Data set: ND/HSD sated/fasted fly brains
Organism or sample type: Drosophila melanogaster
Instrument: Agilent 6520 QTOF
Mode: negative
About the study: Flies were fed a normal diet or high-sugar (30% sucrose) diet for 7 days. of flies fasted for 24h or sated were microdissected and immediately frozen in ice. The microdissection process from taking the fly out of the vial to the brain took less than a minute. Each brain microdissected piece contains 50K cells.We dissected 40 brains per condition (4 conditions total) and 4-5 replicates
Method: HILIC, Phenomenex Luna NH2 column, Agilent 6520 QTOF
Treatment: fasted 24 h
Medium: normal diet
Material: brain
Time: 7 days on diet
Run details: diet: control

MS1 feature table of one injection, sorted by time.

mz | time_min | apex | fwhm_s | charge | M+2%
98.952 | 13.93 | 2.1e3 | 118 | - | -
244.905 | 13.93 | 1.6e3 | 57 | - | -
328.983 | 13.93 | 8.3e2 | 16 | - | -
310.884 | 13.98 | 1.5e3 | 30 | - | -
993.000 | 13.98 | 7.9e2 | 16 | 2 | -
178.058 | 14.00 | 1.1e3 | 37 | - | -
336.902 | 14.00 | 8.8e2 | 8 | - | -
193.055 | 14.00 | 7.1e2 | 8 | - | -
211.058 | 14.01 | 7.5e2 | 25 | - | -
129.093 | 14.01 | 7.2e2 | 12 | - | -
171.138 | 14.03 | 1.1e3 | 24 | - | -
247.039 | 14.03 | 9.2e2 | 26 | - | -
231.060 | 14.03 | 7.0e2 | 8 | - | -
993.509 | 14.05 | 8.9e2 | 9 | 2 | -
301.050 | 14.05 | 7.3e2 | 14 | - | -
214.930 | 14.08 | 1.0e3 | 12 | - | -
230.920 | 14.10 | 9.6e2 | 42 | - | -
1001.476 | 14.11 | 7.4e2 | 9 | - | -
156.986 | 14.13 | 1.0e3 | 10 | - | -
1030.016 | 14.15 | 1.2e3 | 18 | - | -
1000.950 | 14.15 | 1.2e3 | 16 | - | -
706.995 | 14.15 | 8.7e2 | 8 | - | -
989.979 | 14.18 | 1.7e3 | 15 | 2 | -
180.947 | 14.18 | 9.1e2 | 10 | - | -
164.975 | 14.18 | 8.9e2 | 10 | - | -
193.053 | 14.18 | 7.3e2 | 14 | - | -
214.926 | 14.20 | 9.0e2 | 7 | - | -
352.865 | 14.21 | 8.2e2 | 24 | - | -
233.047 | 14.23 | 7.7e2 | 27 | - | -
234.923 | 14.23 | 7.7e2 | 13 | - | -
254.906 | 14.25 | 1.0e3 | 14 | - | -
174.954 | 14.26 | 1.7e3 | 16 | - | -
976.968 | 14.28 | 1.2e3 | 13 | 1 | -
314.918 | 14.28 | 8.2e2 | 20 | - | -
966.477 | 14.30 | 1.6e3 | 15 | 1 | -
220.889 | 14.31 | 8.9e2 | 29 | - | -
233.051 | 14.31 | 8.9e2 | 21 | - | -
975.961 | 14.33 | 1.4e3 | 16 | 2 | -
986.966 | 14.33 | 1.1e3 | 7 | 2 | -
178.058 | 14.33 | 9.3e2 | 29 | - | -
983.977 | 14.33 | 7.7e2 | 19 | - | -
292.897 | 14.36 | 1.4e3 | 24 | - | -
214.929 | 14.36 | 1.1e3 | 8 | - | -
270.935 | 14.36 | 9.3e2 | 14 | - | -
310.889 | 14.38 | 1.3e3 | 35 | - | -
956.970 | 14.38 | 8.4e2 | 10 | - | -
286.912 | 14.40 | 1.5e3 | 7 | - | -
1000.929 | 14.40 | 9.2e2 | 16 | - | -
254.902 | 14.41 | 1.0e3 | 8 | - | -
246.896 | 14.43 | 9.1e2 | 13 | - | -
1002.924 | 14.45 | 9.6e2 | 38 | - | -
192.900 | 14.45 | 7.4e2 | 19 | - | -
140.937 | 14.46 | 7.0e2 | 22 | - | -
951.456 | 14.48 | 1.3e3 | 12 | 2 | -
124.963 | 14.51 | 7.5e2 | 70 | - | -
227.201 | 14.53 | 8.2e2 | 17 | - | -
950.953 | 14.55 | 1.3e3 | 18 | - | -
142.021 | 14.55 | 8.0e2 | 15 | - | -
246.901 | 14.55 | 7.6e2 | 25 | - | -
174.059 | 14.55 | 7.5e2 | 19 | - | -
180.942 | 14.60 | 7.4e2 | 8 | - | -
173.958 | 14.61 | 2.1e3 | 18 | - | -
336.899 | 14.63 | 1.3e3 | 7 | - | -
294.897 | 14.63 | 9.2e2 | 16 | - | -
216.924 | 14.65 | 7.9e2 | 18 | - | -
158.950 | 14.65 | 7.2e2 | 16 | - | -
983.998 | 14.65 | 7.1e2 | 7 | - | -
220.887 | 14.66 | 1.0e3 | 16 | - | -
192.901 | 14.73 | 1.2e3 | 13 | - | -
192.955 | 14.73 | 8.4e2 | 49 | - | -
247.046 | 14.73 | 8.1e2 | 37 | - | -
276.939 | 14.73 | 7.9e2 | 26 | - | -
246.897 | 14.75 | 7.0e2 | 23 | - | -
217.002 | 14.76 | 1.3e3 | 113 | - | -
254.960 | 14.80 | 2.1e3 | 20 | - | -
134.972 | 14.80 | 1.4e3 | 150 | - | -
174.108 | 14.80 | 8.0e2 | 6 | - | -
230.919 | 14.80 | 7.8e2 | 13 | - | -
310.894 | 14.81 | 1.6e3 | 16 | - | -
258.922 | 14.81 | 1.1e3 | 36 | - | -
352.862 | 14.81 | 8.4e2 | 26 | - | -
214.929 | 14.83 | 1.1e3 | 24 | - | -
220.890 | 14.85 | 9.7e2 | 18 | - | -
233.043 | 14.85 | 9.1e2 | 11 | - | -
234.923 | 14.88 | 1.3e3 | 47 | - | -
270.877 | 14.88 | 1.2e3 | 18 | - | -
1002.914 | 14.88 | 1.2e3 | 19 | - | -
254.959 | 14.90 | 2.0e3 | 27 | - | -
214.923 | 14.90 | 9.3e2 | 14 | - | -
193.056 | 14.93 | 7.5e2 | 11 | - | -
227.203 | 14.95 | 7.1e2 | 13 | - | -
1041.041 | 14.98 | 1.9e3 | 8 | - | -
258.920 | 14.98 | 1.2e3 | 8 | - | -
983.997 | 14.98 | 1.0e3 | 4 | - | -
968.004 | 14.98 | 7.8e2 | 32 | - | -
270.932 | 15.00 | 8.5e2 | 28 | - | -
283.260 | 15.00 | 7.0e2 | 14 | - | -
254.904 | 15.01 | 8.8e2 | 5 | - | -
364.885 | 15.05 | 7.5e2 | 11 | - | -
174.108 | 15.08 | 7.4e2 | 5 | - | -
177.036 | 15.08 | 7.0e2 | 5 | - | -
827.221 | 15.11 | 7.0e2 | 12 | - | -
195.086 | 15.13 | 1.2e3 | 16 | - | -
294.891 | 15.13 | 7.1e2 | 19 | - | -
208.934 | 15.15 | 1.2e3 | 59 | - | -
198.963 | 15.16 | 1.0e3 | 35 | - | -
176.045 | 15.18 | 1.3e3 | 83 | - | -
214.918 | 15.20 | 1.3e3 | 8 | - | -
292.895 | 15.21 | 2.4e3 | 18 | - | -
178.057 | 15.21 | 6.9e2 | 19 | - | -
248.972 | 15.23 | 1.8e3 | 49 | - | -
176.928 | 15.23 | 1.2e3 | 28 | - | -
150.937 | 15.23 | 1.2e3 | 11 | - | -
235.180 | 15.23 | 8.1e2 | 10 | - | -
364.891 | 15.23 | 7.7e2 | 15 | - | -
274.883 | 15.23 | 7.1e2 | 18 | - | -
216.919 | 15.25 | 8.1e2 | 5 | - | -
233.047 | 15.26 | 7.3e2 | 9 | - | -
258.921 | 15.28 | 1.7e3 | 46 | - | -
288.908 | 15.28 | 1.4e3 | 35 | - | -
230.912 | 15.28 | 9.4e2 | 17 | - | -
137.035 | 15.30 | 8.9e2 | 11 | - | -
199.170 | 15.30 | 8.1e2 | 16 | - | -
247.045 | 15.30 | 7.5e2 | 16 | - | -
283.264 | 15.31 | 1.0e3 | 82 | - | -
294.893 | 15.31 | 8.1e2 | 14 | - | -
143.107 | 15.33 | 1.3e3 | 69 | - | -
270.881 | 15.35 | 1.3e3 | 67 | - | -
208.069 | 15.35 | 7.1e2 | 20 | - | -
156.986 | 15.36 | 1.1e3 | 59 | - | -
227.201 | 15.36 | 9.5e2 | 12 | - | -
310.897 | 15.38 | 1.6e3 | 46 | - | -
171.138 | 15.40 | 1.2e3 | 95 | - | -
236.867 | 15.41 | 7.1e2 | 7 | - | -
156.988 | 15.43 | 1.1e3 | 16 | - | -
233.046 | 15.43 | 7.5e2 | 20 | - | -
248.871 | 15.43 | 7.2e2 | 16 | - | -
137.937 | 15.43 | 7.2e2 | 34 | - | -
234.920 | 15.45 | 1.6e3 | 20 | - | -
214.921 | 15.45 | 1.1e3 | 11 | - | -
150.940 | 15.45 | 9.6e2 | 26 | - | -
293.893 | 15.45 | 8.7e2 | 18 | - | -
233.924 | 15.46 | 1.9e3 | 70 | - | -
254.959 | 15.46 | 1.3e3 | 17 | - | -
134.972 | 15.48 | 1.0e3 | 20 | - | -
364.888 | 15.48 | 7.5e2 | 26 | - | -
198.958 | 15.51 | 7.1e2 | 13 | - | -
270.929 | 15.53 | 1.1e3 | 24 | - | -
352.855 | 15.53 | 8.8e2 | 13 | - | -
152.934 | 15.53 | 7.4e2 | 39 | - | -
255.232 | 15.55 | 1.8e3 | 52 | - | -
248.970 | 15.55 | 1.7e3 | 15 | - | -
1030.014 | 15.58 | 1.3e3 | 31 | - | -
1002.915 | 15.58 | 1.1e3 | 12 | - | -
691.972 | 15.58 | 1.1e3 | 11 | - | -
196.907 | 15.58 | 7.0e2 | 7 | - | -
192.902 | 15.60 | 1.9e3 | 65 | - | -
212.910 | 15.60 | 1.1e3 | 48 | - | -
309.027 | 15.66 | 1.0e3 | 6 | - | -
214.922 | 15.66 | 8.2e2 | 8 | - | -
340.978 | 15.68 | 7.6e2 | 7 | - | -
194.002 | 15.70 | 1.3e3 | 9 | - | -
275.950 | 15.70 | 1.2e3 | 15 | - | -
346.986 | 15.70 | 1.0e3 | 11 | - | -
325.006 | 15.71 | 1.6e3 | 12 | - | -
155.011 | 15.71 | 1.6e3 | 7 | - | -
336.898 | 15.71 | 1.5e3 | 86 | - | -
383.971 | 15.71 | 1.2e3 | 14 | - | -
71.014 | 15.71 | 1.2e3 | 13 | - | -
225.952 | 15.71 | 1.1e3 | 13 | - | -
287.952 | 15.71 | 1.1e3 | 16 | - | -
291.922 | 15.71 | 9.7e2 | 17 | - | -
188.932 | 15.71 | 7.1e2 | 7 | - | -
114.019 | 15.73 | 1.7e3 | 14 | - | -
303.928 | 15.73 | 9.1e2 | 14 | - | -
343.950 | 15.73 | 8.6e2 | 17 | - | -
381.906 | 15.73 | 8.4e2 | 14 | - | -
88.041 | 15.76 | 2.2e3 | 16 | - | -
209.978 | 15.76 | 2.0e3 | 17 | - | -
188.901 | 15.76 | 9.4e2 | 11 | - | -
171.986 | 15.78 | 8.3e2 | 8 | - | -
487.101 | 15.80 | 8.4e2 | 12 | - | -
354.991 | 15.80 | 7.4e2 | 8 | - | -
428.024 | 15.81 | 8.4e2 | 7 | - | -
323.045 | 15.81 | 8.2e2 | 6 | - | -
235.180 | 15.81 | 7.1e2 | 50 | - | -
301.065 | 15.83 | 2.4e3 | 14 | - | -
194.940 | 15.83 | 1.5e3 | 17 | - | -
339.023 | 15.83 | 1.1e3 | 13 | - | -
227.201 | 15.83 | 7.0e2 | 41 | - | -
317.039 | 15.86 | 1.7e3 | 14 | - | -
208.018 | 15.86 | 7.6e2 | 8 | - | -
134.971 | 15.88 | 7.8e2 | 13 | - | -
223.993 | 15.90 | 1.5e3 | 13 | - | -
331.055 | 15.91 | 2.3e3 | 10 | - | -
239.968 | 15.91 | 1.0e3 | 16 | - | -
102.056 | 15.91 | 8.1e2 | 14 | - | -
847.113 | 15.91 | 7.4e2 | 11 | - | -
562.034 | 15.93 | 2.1e3 | 14 | 1 | -
353.035 | 15.93 | 1.3e3 | 10 | - | -
